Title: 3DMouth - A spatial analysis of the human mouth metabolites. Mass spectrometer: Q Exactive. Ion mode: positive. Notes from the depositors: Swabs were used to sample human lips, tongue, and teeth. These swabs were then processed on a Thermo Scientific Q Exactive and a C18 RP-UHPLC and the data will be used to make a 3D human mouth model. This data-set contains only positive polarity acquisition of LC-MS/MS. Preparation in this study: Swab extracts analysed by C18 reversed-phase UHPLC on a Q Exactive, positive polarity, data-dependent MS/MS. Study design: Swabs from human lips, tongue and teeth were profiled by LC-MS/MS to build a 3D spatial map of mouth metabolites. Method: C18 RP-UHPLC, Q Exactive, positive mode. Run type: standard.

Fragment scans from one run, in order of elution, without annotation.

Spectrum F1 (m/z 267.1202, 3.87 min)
Product m/z | Intensity
136.063 | 999
87.045 | 992
199.136 | 868
103.077 | 780
185.217 | 639
159.057 | 609
162.099 | 608
106.914 | 574

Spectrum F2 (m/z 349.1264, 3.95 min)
Product m/z | Intensity
349.126 | 999
90.978 | 234
173.071 | 164
155.072 | 64
217.109 | 57
300.918 | 45
226.813 | 38
131.977 | 35
103.056 | 34
170.157 | 33
107.087 | 33

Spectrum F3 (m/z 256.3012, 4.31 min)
Product m/z | Intensity
140.068 | 999
256.299 | 988
212.237 | 451
232.928 | 237
250.939 | 192
176.941 | 154
84.961 | 139
204.933 | 124
144.176 | 104
158.930 | 79
97.102 | 43
222.946 | 41
194.951 | 39
234.954 | 33

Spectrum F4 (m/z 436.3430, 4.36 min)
Product m/z | Intensity
200.237 | 999
149.023 | 475
155.072 | 176
201.244 | 150
156.075 | 44
173.082 | 44
140.070 | 44
157.077 | 38
305.865 | 37
244.213 | 34
111.045 | 32
150.028 | 31
174.885 | 31

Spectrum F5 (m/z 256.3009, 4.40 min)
Product m/z | Intensity
256.300 | 999
140.068 | 702
232.928 | 216
250.938 | 171
144.177 | 143
84.960 | 127
176.938 | 116
158.930 | 87
204.937 | 77
222.946 | 64
194.950 | 40
212.240 | 33
234.956 | 24
141.072 | 23
188.094 | 21

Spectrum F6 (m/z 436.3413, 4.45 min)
Product m/z | Intensity
200.237 | 999
149.023 | 625
201.243 | 185
155.072 | 181
167.035 | 68
140.070 | 59
157.077 | 58
150.028 | 50
173.082 | 49
156.075 | 49
111.045 | 48
175.851 | 42
174.087 | 42
122.064 | 34

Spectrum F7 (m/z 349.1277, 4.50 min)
Product m/z | Intensity
349.127 | 999
90.978 | 214
173.070 | 111
155.072 | 69
250.941 | 58
282.908 | 37
217.110 | 34
129.057 | 30

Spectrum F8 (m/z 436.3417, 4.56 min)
Product m/z | Intensity
200.237 | 999
149.023 | 678
155.072 | 272
201.244 | 245
167.036 | 106
140.069 | 75
156.076 | 61
111.045 | 59
173.082 | 58

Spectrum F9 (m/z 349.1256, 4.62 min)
Product m/z | Intensity
349.127 | 999
90.977 | 225
113.061 | 152
173.070 | 73
155.072 | 70
173.083 | 46
282.908 | 46
232.931 | 46
208.928 | 36
179.145 | 34
125.880 | 32
90.973 | 30
102.114 | 30

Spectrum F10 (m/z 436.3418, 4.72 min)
Product m/z | Intensity
200.237 | 999
149.023 | 778
155.072 | 222
156.076 | 191
201.242 | 90
150.028 | 75
346.840 | 62
173.083 | 62
140.070 | 54
157.160 | 52
158.040 | 49
236.758 | 49

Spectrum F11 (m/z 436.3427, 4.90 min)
Product m/z | Intensity
200.237 | 999
149.025 | 546
155.072 | 222
201.243 | 180
140.069 | 97
156.075 | 77
173.082 | 71
403.155 | 61
151.841 | 55
167.035 | 54
237.813 | 51
157.076 | 51
217.110 | 47
110.979 | 44

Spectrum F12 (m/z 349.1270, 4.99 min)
Product m/z | Intensity
349.127 | 999
90.977 | 249
173.071 | 150
173.083 | 48
237.804 | 38
155.072 | 38
95.123 | 32

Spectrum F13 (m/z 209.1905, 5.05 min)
Product m/z | Intensity
209.193 | 999
153.128 | 533
95.086 | 414
125.096 | 330
135.118 | 302
103.076 | 297
109.102 | 235
83.086 | 233
133.029 | 228
192.105 | 203
121.103 | 179
107.087 | 174
81.071 | 141
85.103 | 139
149.061 | 117
89.061 | 116
167.144 | 80
151.040 | 69
111.082 | 68
135.081 | 62
203.940 | 60
191.182 | 52
93.071 | 50
80.949 | 49
85.066 | 47
151.149 | 47
84.961 | 47
150.066 | 47

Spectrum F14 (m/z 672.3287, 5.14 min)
Product m/z | Intensity
268.096 | 999
286.107 | 566
314.138 | 423
269.100 | 197
287.110 | 99
315.142 | 97

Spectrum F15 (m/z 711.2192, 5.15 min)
Product m/z | Intensity
398.091 | 999
416.101 | 408
399.094 | 235
316.085 | 156
417.105 | 94
334.096 | 68
370.060 | 62

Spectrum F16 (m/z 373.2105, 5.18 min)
Product m/z | Intensity
268.097 | 999
286.107 | 630
269.100 | 212
314.139 | 143
287.115 | 135
268.070 | 51
342.123 | 40
286.077 | 35

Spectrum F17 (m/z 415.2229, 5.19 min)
Product m/z | Intensity
102.092 | 999
268.097 | 750
286.107 | 459
269.100 | 172
102.128 | 169
314.138 | 127
398.091 | 116
287.111 | 88
119.087 | 84
316.085 | 53
103.096 | 43
268.070 | 41
155.072 | 37

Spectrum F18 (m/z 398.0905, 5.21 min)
Product m/z | Intensity
398.091 | 999
316.085 | 674
334.095 | 311
317.088 | 143
370.059 | 117
298.074 | 73
335.098 | 67
360.075 | 62
346.096 | 56
328.085 | 53
388.071 | 51
316.050 | 35
268.101 | 26
371.070 | 24
292.091 | 22
342.070 | 21
129.056 | 20

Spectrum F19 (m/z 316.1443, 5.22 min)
Product m/z | Intensity
269.100 | 999
287.110 | 643
270.102 | 275
288.113 | 182
268.096 | 150
286.107 | 100

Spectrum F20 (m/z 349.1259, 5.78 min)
Product m/z | Intensity
349.127 | 999
90.978 | 186
155.072 | 70
173.069 | 65
282.909 | 57
217.108 | 38
300.920 | 36
341.656 | 32

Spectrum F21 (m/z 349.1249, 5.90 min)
Product m/z | Intensity
349.126 | 999
90.977 | 173
173.071 | 157
155.072 | 58
300.920 | 28
269.962 | 26
149.024 | 25
195.130 | 24
82.946 | 23

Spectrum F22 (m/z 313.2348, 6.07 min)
Product m/z | Intensity
313.235 | 999
268.097 | 547
286.107 | 334
269.100 | 94
268.305 | 89
287.111 | 65
200.240 | 63
139.086 | 41
103.076 | 41
149.062 | 31
89.061 | 30
268.069 | 28
133.087 | 25
201.243 | 25
138.056 | 20

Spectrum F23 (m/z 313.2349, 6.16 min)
Product m/z | Intensity
313.235 | 999
268.096 | 494
286.107 | 288
269.100 | 83
268.300 | 76
287.110 | 53
139.087 | 43
200.240 | 31
103.077 | 28
268.069 | 25
297.195 | 24
84.961 | 20
149.061 | 16

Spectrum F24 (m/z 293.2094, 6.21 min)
Product m/z | Intensity
293.208 | 999
81.071 | 100
90.978 | 64
95.087 | 62
109.102 | 56
277.219 | 51
89.061 | 50
221.118 | 49
84.961 | 46
105.071 | 34
179.108 | 34
87.045 | 33

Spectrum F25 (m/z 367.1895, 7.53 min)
Product m/z | Intensity
321.157 | 999
303.147 | 911
189.006 | 808
174.990 | 760
177.008 | 531
173.011 | 528
116.972 | 463
339.168 | 449
323.152 | 398
158.997 | 329
305.142 | 316
151.087 | 247
191.024 | 240
203.024 | 225
191.004 | 219
131.000 | 189
145.018 | 189
116.986 | 186
187.026 | 183
176.986 | 180
341.169 | 175
322.165 | 168
304.154 | 166
175.008 | 163
199.030 | 153
170.998 | 144
185.013 | 143
181.055 | 140

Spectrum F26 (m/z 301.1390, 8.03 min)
Product m/z | Intensity
188.231 | 999
95.086 | 936
256.229 | 821
109.102 | 784
99.081 | 754
187.227 | 739
88.077 | 724
97.102 | 699
257.231 | 697
81.071 | 658
162.909 | 619
147.105 | 469

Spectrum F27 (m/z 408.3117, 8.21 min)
Product m/z | Intensity
81.019 | 999
250.178 | 955
94.027 | 437
89.061 | 285
221.178 | 239
266.176 | 136
178.123 | 130
206.153 | 125
251.184 | 123
150.091 | 111
155.072 | 95
339.225 | 87
133.088 | 87
363.250 | 86
164.106 | 80
192.137 | 79
248.164 | 73
391.192 | 69
98.955 | 67
200.240 | 65
260.062 | 61
185.822 | 60
108.043 | 59

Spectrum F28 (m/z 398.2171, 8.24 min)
Product m/z | Intensity
176.988 | 999
333.173 | 949
191.004 | 873
334.176 | 706
351.184 | 698
179.003 | 675
175.009 | 601
352.186 | 480
118.968 | 441
335.172 | 420
178.986 | 324
147.013 | 311
189.024 | 310
160.993 | 298
192.006 | 294
118.982 | 290
193.001 | 279
353.189 | 278
132.997 | 276
369.203 | 273
177.989 | 258
205.020 | 255
177.006 | 249
193.019 | 246
159.013 | 228
370.203 | 223
315.167 | 199
129.056 | 197

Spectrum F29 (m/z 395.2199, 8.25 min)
Product m/z | Intensity
189.006 | 999
331.177 | 993
349.188 | 896
174.992 | 857
173.011 | 601
177.008 | 540
116.972 | 369
333.173 | 364
367.198 | 363
158.995 | 350
191.004 | 340
203.021 | 323
351.183 | 270
332.181 | 268
145.016 | 252
313.167 | 245
187.029 | 241
116.985 | 236
191.024 | 234
176.988 | 233
131.000 | 220
185.010 | 218
175.008 | 209
350.191 | 203
199.026 | 193
209.083 | 192
181.052 | 188
195.068 | 177

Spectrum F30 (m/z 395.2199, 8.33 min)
Product m/z | Intensity
331.177 | 999
189.006 | 930
349.188 | 830
174.992 | 783
173.011 | 650
177.008 | 531
116.972 | 355
333.173 | 348
367.198 | 299
158.995 | 291
203.021 | 285
351.184 | 284
187.026 | 254
332.180 | 237
116.985 | 233
176.988 | 227
191.024 | 226
313.167 | 224
350.191 | 215
191.004 | 214
131.000 | 203
199.026 | 202
185.011 | 194
145.016 | 193
175.008 | 178
209.087 | 166
181.052 | 164
170.995 | 157

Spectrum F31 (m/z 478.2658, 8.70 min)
Product m/z | Intensity
98.986 | 999
433.207 | 323
155.073 | 260
200.240 | 197
173.082 | 56
217.108 | 52
156.075 | 50
147.917 | 48
336.041 | 47

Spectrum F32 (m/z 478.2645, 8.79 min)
Product m/z | Intensity
98.985 | 999
433.205 | 415
155.070 | 342
200.240 | 178
173.083 | 76
242.287 | 62
217.109 | 57
111.045 | 46
350.377 | 42
226.217 | 41
418.829 | 39
306.814 | 36

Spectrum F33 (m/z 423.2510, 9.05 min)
Product m/z | Intensity
359.209 | 999
189.006 | 948
377.220 | 811
174.992 | 805
177.008 | 557
173.011 | 534
361.204 | 402
203.024 | 311
341.198 | 311
360.212 | 311
158.995 | 307
191.004 | 276
89.061 | 271
187.029 | 262
185.011 | 247
116.973 | 244
379.214 | 229
116.985 | 225
199.026 | 223
191.024 | 220
395.229 | 220
176.988 | 211
378.222 | 206
131.000 | 193
195.071 | 184
133.087 | 179
181.052 | 177
175.008 | 165

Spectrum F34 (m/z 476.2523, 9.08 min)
Product m/z | Intensity
200.237 | 999
155.070 | 433
433.207 | 327
201.244 | 223
90.978 | 171
431.355 | 123
173.082 | 91
87.093 | 81
242.287 | 67
217.109 | 61
389.187 | 58
434.216 | 43

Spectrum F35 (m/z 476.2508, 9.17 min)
Product m/z | Intensity
200.237 | 999
155.070 | 471
433.206 | 378
90.978 | 251
173.083 | 190
431.354 | 182
201.243 | 182
87.093 | 139
242.286 | 98
98.986 | 60
217.109 | 58
384.113 | 57
139.152 | 44
111.045 | 44

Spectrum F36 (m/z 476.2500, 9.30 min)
Product m/z | Intensity
200.237 | 999
98.985 | 556
155.070 | 463
433.206 | 403
201.244 | 182
90.978 | 88
173.082 | 69
217.110 | 66
434.216 | 53
431.354 | 45
444.116 | 40
244.938 | 39
130.160 | 35

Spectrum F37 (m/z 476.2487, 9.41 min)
Product m/z | Intensity
200.237 | 999
155.070 | 586
433.206 | 533
98.985 | 173
90.978 | 165
217.110 | 162
201.242 | 147
434.218 | 98
173.083 | 65
111.045 | 54
438.656 | 47
189.104 | 45
456.956 | 44
422.298 | 43
348.286 | 43
84.043 | 42
134.042 | 42
246.202 | 40

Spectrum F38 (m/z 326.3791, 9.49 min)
Product m/z | Intensity
326.384 | 999
90.977 | 559
151.087 | 403
214.253 | 147
158.964 | 82
123.093 | 46
89.061 | 27
215.258 | 26
102.129 | 26
152.091 | 26
106.066 | 24
149.073 | 19
124.077 | 18
97.103 | 18
95.087 | 17

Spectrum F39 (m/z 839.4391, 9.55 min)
Product m/z | Intensity
103.076 | 999
147.102 | 199
89.061 | 121
147.049 | 74
95.017 | 72
104.080 | 69
133.087 | 64
299.064 | 48
225.045 | 38
87.045 | 34
91.058 | 34

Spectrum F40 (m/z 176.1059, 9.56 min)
Product m/z | Intensity
135.079 | 999
134.071 | 605
176.106 | 556
82.053 | 304
95.061 | 229
94.053 | 194
136.086 | 167
135.067 | 135
108.068 | 101
93.045 | 95
161.082 | 94
136.074 | 81
137.082 | 78
110.072 | 74
122.071 | 73
120.056 | 69
153.090 | 62
149.082 | 58
83.061 | 48
97.076 | 47
109.077 | 45
137.095 | 42
108.056 | 42
150.102 | 37
81.045 | 35
148.087 | 34
107.061 | 33
96.069 | 32

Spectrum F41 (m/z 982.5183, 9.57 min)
Product m/z | Intensity
103.076 | 999
147.102 | 183
89.061 | 107
95.017 | 77
133.088 | 66
91.059 | 60
147.049 | 59
225.047 | 54
299.066 | 49
104.080 | 45
87.045 | 30

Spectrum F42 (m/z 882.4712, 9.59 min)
Product m/z | Intensity
103.076 | 999
147.102 | 180
89.060 | 116
95.016 | 92
147.049 | 65
133.088 | 64
225.047 | 61
104.080 | 51
299.066 | 50
87.045 | 44

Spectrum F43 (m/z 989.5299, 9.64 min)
Product m/z | Intensity
103.076 | 999
147.102 | 206
89.060 | 110
95.016 | 80
147.049 | 64
133.088 | 64
225.046 | 49
104.080 | 46
87.045 | 33

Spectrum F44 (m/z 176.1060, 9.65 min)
Product m/z | Intensity
135.079 | 999
176.106 | 648
134.071 | 582
82.053 | 354
95.061 | 241
94.053 | 186
136.086 | 142
108.069 | 105
161.082 | 96
93.045 | 86
120.056 | 72
153.090 | 69
136.074 | 63
122.071 | 57
137.082 | 56
110.072 | 53
83.061 | 42
149.082 | 42
109.077 | 39
108.057 | 36
137.094 | 33
97.077 | 33
107.061 | 32
81.045 | 32

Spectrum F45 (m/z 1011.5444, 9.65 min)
Product m/z | Intensity
103.076 | 999
147.103 | 177
89.060 | 100
95.017 | 70
133.086 | 62
147.049 | 59
299.066 | 41
104.080 | 41
87.045 | 40
91.059 | 38
225.046 | 36
285.012 | 35
167.057 | 33
359.034 | 33

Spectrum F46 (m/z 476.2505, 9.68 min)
Product m/z | Intensity
98.985 | 999
200.237 | 545
155.072 | 327
433.206 | 239
201.244 | 127
173.083 | 85
217.110 | 83
85.077 | 43
91.925 | 37

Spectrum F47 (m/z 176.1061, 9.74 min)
Product m/z | Intensity
135.079 | 999
176.106 | 672
134.071 | 482
82.053 | 342
95.061 | 223
94.053 | 153
136.086 | 118
108.068 | 96
161.082 | 90
153.090 | 80
93.045 | 64
120.056 | 59
137.082 | 51
136.074 | 46
122.071 | 41
83.061 | 41
110.072 | 41
149.082 | 38
109.077 | 34
97.076 | 34
148.087 | 33
96.069 | 31

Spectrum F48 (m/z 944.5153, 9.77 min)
Product m/z | Intensity
103.076 | 999
147.101 | 166
89.060 | 114
95.016 | 82
133.088 | 69
147.049 | 65
91.059 | 62
225.046 | 56
299.067 | 55
87.045 | 48
104.080 | 38

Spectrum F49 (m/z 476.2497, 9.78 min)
Product m/z | Intensity
200.240 | 999
155.070 | 445
98.985 | 419
433.206 | 287
201.241 | 211
87.093 | 54
217.109 | 49
173.083 | 47
85.077 | 41
389.185 | 37
111.045 | 36
127.076 | 34
143.175 | 31

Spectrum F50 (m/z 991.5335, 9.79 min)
Product m/z | Intensity
103.076 | 999
147.102 | 233
89.060 | 131
95.016 | 77
147.049 | 73
133.087 | 65
91.059 | 62
299.066 | 50
225.046 | 47

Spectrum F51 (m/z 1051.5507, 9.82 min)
Product m/z | Intensity
103.076 | 999
147.102 | 183
89.060 | 103
95.016 | 76
133.088 | 58
104.080 | 57
225.047 | 56
91.059 | 52
299.067 | 48
147.049 | 45
87.045 | 33
